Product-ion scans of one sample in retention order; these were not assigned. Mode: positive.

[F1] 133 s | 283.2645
114.963=44
123.121=30
135.119=39
150.023=28
151.028=52
155.127=27
209.074=24
233.229=35
251.229=57
283.267=100

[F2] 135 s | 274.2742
59.066=13
274.275=100

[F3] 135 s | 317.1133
149.024=17
205.089=4
274.276=3
300.187=2
301.140=91
301.209=100
313.152=6
313.207=16
313.263=2
317.113=13

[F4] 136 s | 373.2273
301.137=2
301.210=2
313.205=22
331.216=13
333.303=4
350.324=4
355.218=3
355.282=100
373.222=4

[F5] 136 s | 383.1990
119.086=6
147.117=4
301.140=4
301.211=7
313.205=14
331.218=9
333.303=3
355.282=76
373.226=5
383.199=100

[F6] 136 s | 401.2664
149.023=56
301.215=7
313.207=7
331.220=6
355.280=48
383.200=97
383.331=18
391.283=24
391.343=26
401.263=100

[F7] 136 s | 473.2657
59.063=40
149.023=11
355.281=30
383.199=61
383.335=14
391.280=14
391.348=13
401.264=100
401.323=9
473.263=53

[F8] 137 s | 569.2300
487.280=9
546.348=17
553.256=100
569.231=28

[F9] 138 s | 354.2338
59.052=9
175.133=11
239.152=5
259.240=7
313.204=12
322.204=15
322.273=100
331.213=15
336.219=5
337.228=15

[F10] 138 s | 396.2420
295.195=17
313.204=100
322.273=21
331.215=57
336.221=7
354.240=10
354.336=4
355.217=10
373.224=6
373.259=4

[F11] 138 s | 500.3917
271.155=5
295.198=7
313.205=100
322.269=9
331.215=61
336.219=4
354.230=6
355.219=6
396.255=9
397.293=4

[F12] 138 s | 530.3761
271.153=8
313.207=100
322.273=15
331.217=62
355.210=9
379.189=13
471.312=12
483.346=12
500.390=26
530.379=32

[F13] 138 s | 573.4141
313.207=55
322.273=10
331.216=30
379.194=9
471.190=8
471.302=8
483.349=5
500.384=13
530.384=37
573.417=100

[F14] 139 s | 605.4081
311.257=6
584.473=13
589.326=100
589.429=99
605.403=77

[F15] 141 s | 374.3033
149.024=15
289.271=49
306.297=17
335.127=100
335.189=8
335.257=19
335.299=5
339.284=5
356.307=4
374.307=41

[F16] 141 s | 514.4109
125.024=13
171.030=22
289.268=61
306.300=20
335.125=88
335.258=24
335.286=13
374.305=100
497.372=20
514.411=67

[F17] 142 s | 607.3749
133.086=4
177.113=4
327.202=42
523.421=8
540.446=100

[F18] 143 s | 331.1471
149.024=100
150.026=2
205.085=6
220.125=16
235.148=16
279.161=4
311.256=13
311.295=3
314.279=4
331.145=16

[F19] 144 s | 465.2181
135.080=6
220.125=8
235.148=24
237.163=5
301.143=6
331.144=20
342.370=100
411.167=16
415.209=19
465.223=7

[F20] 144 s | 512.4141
133.086=7
177.113=7
239.149=3
283.176=69
479.394=16
492.342=18
496.419=100

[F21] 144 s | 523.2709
59.064=8
177.116=4
239.151=2
283.176=37
479.393=16
492.346=19
496.420=100
512.354=4
512.414=7
523.272=15

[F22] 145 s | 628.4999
133.086=2
177.114=2
184.075=7
415.256=2
496.415=2
506.360=8
524.371=94
545.402=100
611.472=4
628.491=30

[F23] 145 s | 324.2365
59.052=6
115.075=13
163.111=15
173.119=5
191.180=5
203.138=6
287.150=24
287.237=100
287.262=7
289.195=6

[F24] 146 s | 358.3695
149.023=6
287.139=6
287.157=9
287.234=51
289.199=7
324.222=13
324.247=6
341.098=24
341.301=7
358.369=100

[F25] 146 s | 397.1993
119.088=11
199.114=21
279.089=12
287.238=39
341.090=20
358.301=16
358.365=100
366.260=44
366.319=8
397.201=19

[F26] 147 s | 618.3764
88.113=5
203.144=3
219.175=100
583.386=67
618.376=14

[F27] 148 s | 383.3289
256.259=18
301.140=29
327.080=12
327.225=27
337.205=9
337.229=10
337.288=11
357.301=100
375.311=26
383.333=55

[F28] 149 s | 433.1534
119.086=8
149.023=100
167.034=11
256.264=9
301.135=8
357.299=28
375.308=12
383.331=37
391.295=28
433.156=27

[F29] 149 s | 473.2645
59.063=76
149.024=37
327.089=23
327.227=20
357.298=31
383.331=51
433.156=92
433.318=29
435.338=33
473.269=100

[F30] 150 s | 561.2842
59.064=5
341.305=60
421.276=4
461.262=18
464.310=18
473.270=4
473.328=12
482.320=100
504.305=29
504.384=6

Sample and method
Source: Mus musculus
Material: retinal tissue
Time: 1 year old
Method: QTOF positive mode
Sex: male
Dataset: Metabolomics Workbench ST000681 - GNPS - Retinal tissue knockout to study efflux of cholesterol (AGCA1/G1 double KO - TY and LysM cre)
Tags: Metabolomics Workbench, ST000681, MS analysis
